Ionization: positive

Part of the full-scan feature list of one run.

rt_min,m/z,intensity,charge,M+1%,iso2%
7.58,145.100,3.3e3,-,-,-
7.58,606.554,3.2e3,-,-,-
7.58,129.068,3.0e3,-,-,-
7.58,339.287,2.8e3,-,-,-
7.59,733.379,2.2e4,1,44,-
7.59,118.064,2.1e4,-,-,-
7.59,359.165,1.8e4,1,18,-
7.59,850.549,1.4e4,1,42,-
7.59,766.562,1.3e4,-,-,-
7.59,207.136,1.3e4,1,16,-
7.59,746.593,1.1e4,1,38,-
7.59,798.548,1.0e4,-,-,-
7.59,812.609,8.1e3,-,-,-
7.59,792.582,7.0e3,-,-,-
7.59,365.160,6.0e3,-,-,-
7.59,835.595,5.9e3,1,53,-
7.59,876.567,5.9e3,-,-,-
7.59,177.162,5.9e3,-,-,-
7.59,222.156,4.9e3,-,-,-
7.59,763.602,4.6e3,-,-,-
7.59,191.178,4.4e3,-,-,-
7.59,675.431,4.2e3,-,-,-
7.59,417.200,3.9e3,-,-,-
7.59,346.272,3.8e3,-,-,-
7.59,91.053,3.8e3,-,-,-
7.59,437.194,3.8e3,-,-,-
7.59,218.151,3.7e3,-,-,-
7.59,151.146,3.6e3,-,-,-
7.59,149.092,3.6e3,-,-,-
7.59,137.131,3.3e3,-,-,-
7.59,147.115,3.3e3,-,-,-
7.59,629.549,3.2e3,-,-,-
7.59,769.602,3.1e3,-,-,-
7.59,119.084,3.0e3,-,-,-
7.59,625.516,2.9e3,-,-,-
7.59,411.179,6.9e3,1,25,-
7.59,770.606,6.8e3,-,-,-
7.59,271.279,5.2e3,-,-,-
7.59,745.590,5.1e3,-,-,-
7.59,105.070,3.5e3,-,-,-
7.59,515.355,3.1e3,-,-,-
7.59,720.557,3.0e3,-,-,-
7.60,744.576,1.3e4,-,-,-
7.60,740.527,7.1e3,-,-,-
7.60,167.105,3.4e3,-,-,-
7.60,372.275,3.2e3,-,-,-
7.60,480.344,1.5e4,1,23,22
7.61,502.328,4.1e3,-,-,-
7.61,171.141,4.0e3,-,-,-
7.61,264.268,3.8e3,-,-,-
7.62,425.286,1.8e4,1,20,-
7.63,217.104,6.2e3,-,-,-
7.63,149.081,4.3e3,-,-,-
7.64,733.553,5.3e3,-,-,-
7.64,428.332,4.6e3,-,-,-
7.64,142.987,3.5e3,-,-,-
7.64,109.075,3.2e3,-,-,-
7.65,280.098,3.9e3,-,-,-
7.65,865.525,3.6e3,-,-,-
7.65,174.126,4.1e3,-,-,-
7.65,385.181,3.7e3,-,-,-
7.66,387.180,1.7e4,1,21,36
7.66,369.209,1.1e4,-,-,-
7.66,182.961,4.0e3,-,-,-
7.66,247.167,3.8e3,-,-,-
7.66,284.910,3.0e3,-,-,-
7.66,375.227,1.8e4,-,-,-
7.67,343.788,1.1e4,-,-,-
7.67,506.356,4.4e3,-,-,-
7.67,445.331,3.5e3,-,-,-
7.68,733.579,4.0e3,-,-,-
7.68,628.535,3.5e3,-,-,-
7.68,629.545,2.9e3,-,-,-
7.68,622.444,2.9e3,-,-,-
7.68,794.573,1.6e4,-,-,-
7.68,175.147,1.1e4,-,-,-
7.68,301.075,9.3e3,-,-,-
7.68,603.534,8.7e3,1,37,-
7.68,546.486,7.9e3,1,45,-
7.68,149.131,7.1e3,-,-,-
7.68,179.142,7.0e3,-,-,-
7.68,259.239,6.4e3,-,-,-
7.68,303.216,5.3e3,1,32,-
7.68,816.582,5.2e3,1,37,-
7.68,780.832,5.1e3,-,-,-
7.68,165.126,4.9e3,-,-,-
7.68,601.516,4.8e3,1,33,-
7.68,369.349,4.6e3,-,-,-
7.68,543.476,4.1e3,-,-,-
7.68,625.518,3.6e3,1,52,-
7.68,689.397,3.4e3,-,-,-
7.68,219.207,3.0e3,-,-,-
7.69,740.526,2.2e4,-,-,-
7.69,700.488,2.1e4,1,32,-
7.69,854.562,1.9e4,1,43,-
7.69,792.576,1.7e4,-,-,-
7.69,413.266,1.6e4,1,22,-
7.69,742.544,1.5e4,1,30,-
7.69,666.479,1.5e4,1,34,15
7.69,876.570,1.4e4,1,47,13
7.69,723.493,1.4e4,-,-,-
7.69,808.868,1.4e4,-,-,-
7.69,793.552,1.4e4,-,-,-
7.69,361.233,1.4e4,-,-,-
7.69,767.546,1.3e4,-,-,-
7.69,856.575,1.2e4,1,34,20
7.69,820.524,1.2e4,1,41,-
7.69,848.538,1.0e4,1,32,-
7.69,824.552,9.9e3,-,-,-
7.69,724.515,9.3e3,-,-,-
7.69,189.163,9.0e3,-,-,-
7.69,783.070,9.0e3,-,-,-
7.69,161.131,8.9e3,-,-,-
7.69,344.242,8.8e3,1,30,22
7.69,193.157,8.4e3,-,-,-
7.69,605.549,8.4e3,-,-,-
7.69,393.198,7.8e3,1,22,-
7.69,872.537,7.6e3,1,33,-
7.69,163.148,7.5e3,-,-,-
7.69,147.116,7.1e3,-,-,-
7.69,207.172,7.0e3,-,-,-
7.69,538.343,7.0e3,-,-,-
7.69,360.219,6.9e3,-,-,-
7.69,133.100,6.7e3,-,-,-
7.69,764.541,6.3e3,1,26,-
7.69,836.610,5.6e3,-,-,-
7.69,437.192,5.4e3,-,-,-
7.69,749.516,5.3e3,-,-,-
7.69,259.242,4.8e3,-,-,-
7.69,818.595,4.7e3,-,-,-
7.69,135.115,4.7e3,-,-,-
7.69,119.084,4.5e3,-,-,-
7.69,575.502,4.3e3,-,-,-
7.69,709.374,4.1e3,1,41,-
7.69,91.053,3.7e3,-,-,-
7.69,121.100,3.6e3,-,-,-
7.69,714.503,3.6e3,-,-,-
7.69,941.603,3.5e3,1,62,48
7.69,376.317,3.5e3,-,-,-
7.69,874.551,3.5e3,-,-,-
7.69,679.503,3.4e3,-,-,-
7.69,109.100,3.4e3,-,-,-
7.69,167.142,3.3e3,-,-,-
7.69,181.159,3.2e3,-,-,-
7.69,707.373,1.1e4,-,-,-
7.69,639.387,1.1e4,-,-,-
7.69,846.528,8.9e3,1,34,-
7.69,790.558,8.7e3,-,-,-
7.69,577.519,7.1e3,-,-,-
7.69,341.160,6.9e3,-,-,-
7.69,599.501,6.2e3,1,42,-
7.69,221.224,5.8e3,-,-,-
7.69,105.069,5.1e3,-,-,-
7.69,898.553,4.9e3,1,46,-
7.69,461.187,4.7e3,-,-,-
7.69,565.313,4.5e3,-,-,-
7.69,362.244,4.1e3,-,-,-
7.69,721.468,4.0e3,-,-,-
7.69,218.151,4.0e3,-,-,-
7.69,645.298,3.2e3,-,-,-
7.69,802.513,3.2e3,1,48,-
7.69,614.455,3.2e3,-,-,-
7.69,624.315,3.1e3,-,-,-
7.70,820.518,1.1e4,1,41,-
7.70,400.303,4.0e3,-,-,-
7.70,334.164,3.6e3,-,-,-
7.70,341.304,7.3e3,1,22,-
7.70,583.320,6.9e3,-,-,-
7.70,626.393,5.6e3,-,-,-
7.71,623.315,1.2e4,1,28,-
7.71,494.317,8.0e3,-,-,-
7.72,357.299,1.1e4,-,-,-
7.72,713.443,4.4e3,-,-,-
7.72,199.187,8.7e3,-,-,-
7.72,796.621,3.2e3,-,-,-
7.72,716.548,3.0e3,-,-,-
7.73,185.114,8.2e3,-,-,-
7.73,716.554,3.0e3,-,-,-
7.73,353.265,7.6e3,-,-,-
7.73,415.235,6.9e3,-,-,-
7.73,133.062,3.5e3,-,-,-
7.73,239.234,3.3e3,-,-,-
7.75,733.555,5.3e3,-,-,-
7.75,672.523,3.6e3,-,-,-
7.75,399.256,3.2e3,-,-,-
7.76,883.509,3.2e3,-,-,-
7.78,628.503,5.5e3,-,-,-
7.78,723.503,5.0e3,-,-,-
7.78,148.086,4.8e3,-,-,-
7.78,863.505,3.3e3,-,-,-
7.78,165.113,3.2e3,-,-,-
7.78,894.558,2.9e3,-,-,-
7.78,915.544,3.3e3,-,-,-
7.78,515.355,3.1e3,-,-,-
7.79,510.353,1.3e4,1,24,-
7.79,210.127,1.0e4,1,18,-
7.79,281.212,3.7e3,-,-,-
7.79,264.268,3.6e3,-,-,-
7.79,384.301,2.8e3,-,-,-
7.80,833.591,7.0e3,-,-,-
7.80,584.473,6.5e3,-,-,-
7.80,427.304,6.3e3,-,-,-
7.80,825.479,4.1e3,-,-,-
7.80,890.523,3.0e3,-,-,-
7.80,574.383,9.7e3,1,27,-
7.81,552.401,1.8e4,1,29,-
7.81,256.263,3.4e3,-,-,-
7.81,331.262,2.2e4,1,21,-
7.81,387.182,5.2e3,-,-,-
7.82,375.227,1.3e4,-,-,-
7.82,794.583,5.1e3,-,-,-
7.82,709.491,3.8e3,-,-,-
7.82,218.151,3.7e3,-,-,-
7.82,540.444,6.9e3,-,-,-
7.82,441.251,6.5e3,1,21,-
7.82,545.396,3.3e3,-,-,-
7.82,720.576,3.2e3,-,-,-
7.83,536.370,1.2e4,-,-,-
7.83,247.241,1.0e4,1,21,-
7.83,362.237,3.4e3,-,-,-
7.83,545.403,3.0e3,-,-,-
7.83,248.055,2.9e3,-,-,-
7.83,558.352,5.2e3,-,-,-
7.83,414.270,3.2e3,-,-,-
7.83,909.536,3.0e3,-,-,-
7.84,578.417,1.0e4,1,24,-
7.84,747.602,4.3e3,-,-,-
7.84,289.250,9.6e3,1,21,-
7.84,501.374,5.1e3,-,-,-
7.84,748.525,5.1e3,-,-,-
7.84,496.420,5.1e3,1,35,-
7.84,600.399,4.2e3,-,-,-
7.84,91.007,3.4e3,-,-,-
7.84,848.546,2.9e3,-,-,-
7.85,194.153,1.7e4,-,-,-
7.85,351.226,1.3e4,1,19,-
7.85,366.188,3.3e3,-,-,-
7.85,457.344,6.5e3,1,29,-
7.85,345.209,5.2e3,-,-,-
7.85,69.994,4.5e3,-,-,-
7.86,165.990,1.1e4,-,-,-
7.86,457.350,5.7e3,1,33,-
7.86,167.986,4.7e3,-,-,-
7.86,166.101,4.6e3,-,-,-
7.87,836.604,3.0e3,-,-,-
7.87,867.541,2.1e4,1,40,-
7.87,371.100,1.3e4,1,35,23
7.87,539.346,1.1e4,1,26,-
7.87,355.068,1.0e4,1,37,-
7.87,833.583,8.8e3,-,-,-
7.88,369.295,3.2e3,-,-,-
7.88,391.341,3.1e3,-,-,-
7.88,279.092,2.2e4,-,-,-
7.88,99.512,1.1e4,-,-,-
7.88,894.556,3.6e3,-,-,-
7.89,835.605,4.7e3,-,-,-
7.89,909.529,3.2e3,-,-,-
7.89,89.506,3.0e3,-,-,-
7.89,91.504,1.6e4,-,-,-
7.89,217.104,7.3e3,-,-,-
7.89,825.481,5.6e3,1,58,30
7.89,142.988,5.6e3,-,-,-
7.90,98.961,1.7e4,-,-,-
7.90,100.955,7.1e3,-,-,-
7.90,794.510,6.2e3,-,-,-
7.90,100.510,5.0e3,-,-,-
7.90,218.151,3.4e3,-,-,-
7.90,889.526,7.5e3,-,-,-
7.90,305.160,3.2e3,-,-,-
7.91,406.263,5.9e3,-,-,-
7.91,566.417,3.5e3,-,-,-
7.91,460.273,2.9e3,-,-,-
7.91,140.997,1.3e4,-,-,-
7.91,718.540,1.2e4,-,-,-
7.91,143.958,9.9e3,-,-,-
7.91,865.523,5.1e3,1,66,-
7.92,893.555,7.5e3,-,-,-
7.92,186.981,6.0e3,-,-,-
7.92,882.490,5.5e3,1,71,-
7.92,516.384,4.4e3,-,-,-
7.92,220.023,3.7e3,-,-,-
7.92,305.153,3.2e3,-,-,-
7.93,565.365,3.8e3,-,-,-
7.93,247.167,3.7e3,-,-,-
7.93,247.163,3.4e3,-,-,-
7.93,578.423,3.2e3,-,-,-
7.93,891.537,3.1e3,-,-,-
7.94,723.518,7.5e3,-,-,-
7.94,145.954,4.5e3,-,-,-
7.94,774.546,2.8e3,-,-,-
7.94,229.139,7.6e3,-,-,-
7.94,328.320,7.1e3,-,-,-
7.94,163.097,3.6e3,-,-,-
7.95,472.361,6.8e3,-,-,-
7.95,428.333,6.6e3,-,-,-
7.95,799.543,6.4e3,-,-,-
7.95,166.104,6.1e3,-,-,-
7.95,894.562,3.2e3,-,-,-
7.96,184.984,1.5e4,1,8,-
7.96,890.528,3.5e3,-,-,-
7.96,604.431,4.0e3,-,-,-
7.96,189.113,3.6e3,-,-,-
7.96,866.523,3.0e3,-,-,-
7.96,190.106,2.9e3,-,-,-
7.96,384.302,2.8e3,-,-,-
7.97,538.335,1.2e4,1,23,-
7.97,261.130,6.6e3,-,-,-
7.97,667.559,5.6e3,1,47,-
7.97,872.529,3.0e3,-,-,-
7.98,836.610,2.9e3,-,-,-
7.98,536.405,3.9e3,-,-,-
7.99,280.095,3.9e3,-,-,-
7.99,305.153,3.4e3,-,-,-
7.99,677.548,5.8e3,-,-,-
8.00,788.603,1.5e4,-,-,-
8.00,794.567,5.6e3,-,-,-
8.00,220.026,3.9e3,-,-,-
8.00,699.530,3.8e3,-,-,-
8.01,284.295,1.6e4,-,-,-
8.01,312.328,9.6e3,-,-,-
8.01,389.197,1.5e4,1,22,42
8.01,377.242,1.4e4,1,27,-
8.01,735.582,5.9e3,-,-,-
8.01,111.020,4.6e3,-,-,-
8.01,562.415,3.8e3,-,-,-
8.01,387.194,3.6e3,-,-,-
8.01,771.608,3.0e3,-,-,-
8.02,496.375,2.2e4,1,27,-
8.02,760.863,1.8e4,1,6,-
8.02,542.357,1.7e4,1,23,-
8.02,518.357,1.2e4,-,-,-
8.02,329.269,4.7e3,-,-,-
8.02,747.599,4.1e3,-,-,-
8.02,733.579,4.0e3,-,-,-
8.02,744.564,1.9e4,-,-,-
8.02,422.299,4.5e3,-,-,-
8.02,709.493,3.2e3,-,-,-
8.03,466.533,3.4e3,1,36,-
8.03,515.356,3.2e3,-,-,-
8.03,540.534,1.8e4,1,34,-
8.03,217.104,6.7e3,-,-,-
8.04,560.406,1.3e4,1,36,-
8.04,522.385,3.7e3,-,-,-
8.05,774.607,3.7e3,-,-,-
8.06,354.284,6.9e3,-,-,-
8.06,770.586,6.9e3,-,-,-
8.08,564.438,1.0e4,1,27,-
8.08,702.559,1.2e4,-,-,-
8.08,586.426,6.8e3,-,-,-
8.08,104.105,4.7e3,-,-,-
8.08,218.148,4.1e3,-,-,-
8.09,796.513,1.1e4,-,-,-
8.09,586.419,7.5e3,1,40,-
8.09,796.620,4.2e3,-,-,-
8.09,582.369,8.9e3,-,-,-
8.09,372.290,6.7e3,1,23,-
8.09,393.216,4.7e3,1,31,-
8.09,437.190,3.4e3,1,31,-
8.09,890.524,3.0e3,-,-,-
8.10,865.525,7.1e3,-,-,-
8.10,626.394,6.2e3,-,-,-
8.10,835.605,5.6e3,-,-,-
8.10,167.988,2.9e3,-,-,-
8.11,236.070,6.7e3,-,-,-
8.12,546.391,1.8e4,1,27,-
8.13,568.371,7.6e3,1,37,-
8.13,610.418,3.5e3,-,-,-
8.13,743.554,3.4e3,-,-,-
8.14,872.536,8.0e3,1,38,-
8.14,339.287,5.9e3,-,-,-
8.14,599.500,5.3e3,1,42,-
8.14,797.512,5.0e3,-,-,-
8.14,305.157,4.4e3,-,-,-
8.14,750.533,3.9e3,-,-,-
8.14,414.269,3.2e3,-,-,-
8.14,630.448,2.9e3,1,51,-
8.14,725.830,2.2e4,1,7,-
8.14,792.573,2.2e4,-,-,-
8.14,848.537,1.9e4,1,35,-
8.14,380.209,1.9e4,1,22,36
8.14,788.559,1.8e4,1,36,41
8.14,808.867,1.7e4,-,-,-
8.14,783.072,1.6e4,-,-,-
8.14,700.488,1.6e4,-,-,-
8.14,854.563,1.4e4,-,-,-
8.14,856.577,1.4e4,1,34,17
8.14,339.182,1.3e4,1,20,38
8.14,742.529,1.1e4,-,-,-
8.14,876.567,1.1e4,1,42,-
8.14,793.560,1.0e4,-,-,-
8.14,804.839,8.6e3,-,-,-
8.14,835.597,8.2e3,-,-,-
8.14,814.569,7.3e3,1,27,-
8.14,714.508,7.3e3,-,-,-
8.14,816.585,6.0e3,1,32,-
8.14,818.597,5.8e3,-,-,-
8.14,713.443,5.2e3,-,-,-
8.14,874.552,4.6e3,1,35,-
8.14,771.494,4.5e3,-,-,-
8.14,670.421,4.3e3,-,-,-
